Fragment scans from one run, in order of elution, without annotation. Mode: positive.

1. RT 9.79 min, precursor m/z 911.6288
m/z 911.624|1000; 911.775|50; 911.850|39

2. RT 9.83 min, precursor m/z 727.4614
m/z 727.458|1000; 727.619|37; 727.569|31

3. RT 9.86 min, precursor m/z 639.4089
m/z 639.406|1000

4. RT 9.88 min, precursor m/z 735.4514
m/z 735.448|1000

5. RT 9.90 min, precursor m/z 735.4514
m/z 735.448|1000

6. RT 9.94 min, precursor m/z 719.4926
m/z 719.489|1000

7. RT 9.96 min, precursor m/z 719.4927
m/z 719.490|1000; 719.648|31; 719.603|29

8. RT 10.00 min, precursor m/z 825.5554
m/z 825.552|1000

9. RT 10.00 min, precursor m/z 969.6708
m/z 969.666|1000; 969.833|42; 969.914|37

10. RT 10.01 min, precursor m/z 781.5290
m/z 781.526|1000; 781.705|29

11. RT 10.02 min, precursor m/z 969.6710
m/z 969.666|1000; 969.830|58; 969.913|44

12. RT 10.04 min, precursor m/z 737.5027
m/z 737.499|1000; 737.615|34; 737.663|31

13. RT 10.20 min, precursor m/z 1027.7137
m/z 1027.707|1000; 1027.891|47; 1027.975|41

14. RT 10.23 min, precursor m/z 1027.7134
m/z 1027.707|1000; 1027.890|50; 1027.975|44

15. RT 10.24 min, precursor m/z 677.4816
m/z 677.479|1000

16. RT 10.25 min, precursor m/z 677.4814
m/z 677.478|1000; 677.621|31

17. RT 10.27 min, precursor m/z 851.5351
m/z 851.531|1000; 851.669|36; 851.733|31

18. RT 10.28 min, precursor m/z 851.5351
m/z 851.531|1000; 851.670|38; 851.734|32

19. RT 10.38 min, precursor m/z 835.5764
m/z 835.572|1000; 794.512|8; 793.510|6

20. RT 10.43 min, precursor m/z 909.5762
m/z 909.571|1000; 909.723|30; 909.795|30

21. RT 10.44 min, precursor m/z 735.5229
m/z 735.520|1000; 735.682|28

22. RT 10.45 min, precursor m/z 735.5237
m/z 735.520|1000

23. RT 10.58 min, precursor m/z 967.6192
m/z 967.614|1000; 413.272|7

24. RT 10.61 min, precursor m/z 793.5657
m/z 793.562|1000; 793.745|35; 793.687|32

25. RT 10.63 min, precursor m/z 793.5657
m/z 793.562|1000; 793.745|38; 793.686|36

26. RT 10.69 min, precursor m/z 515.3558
m/z 515.353|1000; 515.448|28

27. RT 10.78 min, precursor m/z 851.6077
m/z 851.603|1000; 851.807|31

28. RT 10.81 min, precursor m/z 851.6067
m/z 851.603|1000; 851.807|32; 851.743|30

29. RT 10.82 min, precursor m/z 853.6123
m/z 851.604|1000; 853.610|717; 851.742|43; 851.808|37

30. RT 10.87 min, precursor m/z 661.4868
m/z 661.484|1000; 661.623|31; 661.578|28

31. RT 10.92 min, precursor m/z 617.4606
m/z 617.458|1000; 617.583|27

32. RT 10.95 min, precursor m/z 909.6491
m/z 909.644|1000; 909.797|46; 909.870|39

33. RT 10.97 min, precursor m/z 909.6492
m/z 909.645|1000; 909.870|34; 909.798|31

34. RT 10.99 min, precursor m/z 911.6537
m/z 909.645|1000; 911.650|714; 909.797|39; 909.870|31

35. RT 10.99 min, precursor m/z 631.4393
m/z 631.437|1000

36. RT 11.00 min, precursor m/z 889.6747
m/z 652.411|1000; 127.862|996; 201.192|909; 106.911|876; 158.838|875; 89.060|866; 779.330|850; 87.044|842; 803.078|831; 244.036|830

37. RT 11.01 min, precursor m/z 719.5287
m/z 719.525|1000; 719.682|31

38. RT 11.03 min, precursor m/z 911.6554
m/z 911.651|1000; 909.646|207

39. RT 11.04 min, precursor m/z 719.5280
m/z 719.525|1000; 719.682|31

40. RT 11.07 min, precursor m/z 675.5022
m/z 675.499|1000

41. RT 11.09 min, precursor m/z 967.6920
m/z 967.687|1000; 967.933|29; 967.863|28

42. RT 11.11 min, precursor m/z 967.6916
m/z 967.688|1000; 967.856|45; 967.934|41

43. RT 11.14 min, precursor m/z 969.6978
m/z 967.687|1000; 969.693|631; 967.852|48; 967.933|45

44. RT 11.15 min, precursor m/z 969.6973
m/z 967.687|1000; 969.693|650; 967.933|32

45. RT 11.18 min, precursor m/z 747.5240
m/z 747.520|1000

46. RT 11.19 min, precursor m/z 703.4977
m/z 703.494|1000

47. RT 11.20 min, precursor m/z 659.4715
m/z 659.468|1000

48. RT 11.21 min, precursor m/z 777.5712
m/z 777.568|1000; 777.690|31

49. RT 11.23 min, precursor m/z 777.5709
m/z 777.567|1000; 777.690|36; 777.743|34

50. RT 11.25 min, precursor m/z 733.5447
m/z 733.542|1000; 733.656|29; 733.703|27

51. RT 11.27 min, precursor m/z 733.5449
m/z 733.542|1000; 733.704|34; 733.657|33

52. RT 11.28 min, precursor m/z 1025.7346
m/z 1025.729|1000; 1025.997|41; 1025.915|38

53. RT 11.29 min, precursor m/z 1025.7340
m/z 1025.729|1000; 1025.996|34; 1025.918|33

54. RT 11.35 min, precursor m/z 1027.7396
m/z 1025.729|1000; 1027.734|620; 1025.907|55; 1025.997|42

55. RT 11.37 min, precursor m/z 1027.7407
m/z 1025.729|1000; 1027.734|683; 1025.995|34

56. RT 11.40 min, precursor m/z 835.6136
m/z 835.609|1000

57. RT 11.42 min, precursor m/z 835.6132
m/z 835.609|1000; 336.408|7

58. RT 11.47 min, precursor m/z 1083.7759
m/z 1083.770|1000; 1083.970|39; 1084.057|36

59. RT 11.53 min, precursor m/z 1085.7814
m/z 1083.770|1000; 1085.776|654; 1083.968|48; 1084.057|43

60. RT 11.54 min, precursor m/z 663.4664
m/z 663.464|1000; 311.294|5

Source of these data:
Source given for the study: environmental samples
Instrument: LTQ Orbitrap Elite
Preparation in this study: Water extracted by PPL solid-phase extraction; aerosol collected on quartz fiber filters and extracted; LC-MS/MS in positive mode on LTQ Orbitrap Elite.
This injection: setting: river water (Tijuana River); material: seawater or river water; extract: PPL solid-phase extraction; latitude and longitude as deposited: 32.55 N, 117.08 W; method: LC-MS/MS positive mode, LTQ Orbitrap Elite; site: Tijuana River
Project: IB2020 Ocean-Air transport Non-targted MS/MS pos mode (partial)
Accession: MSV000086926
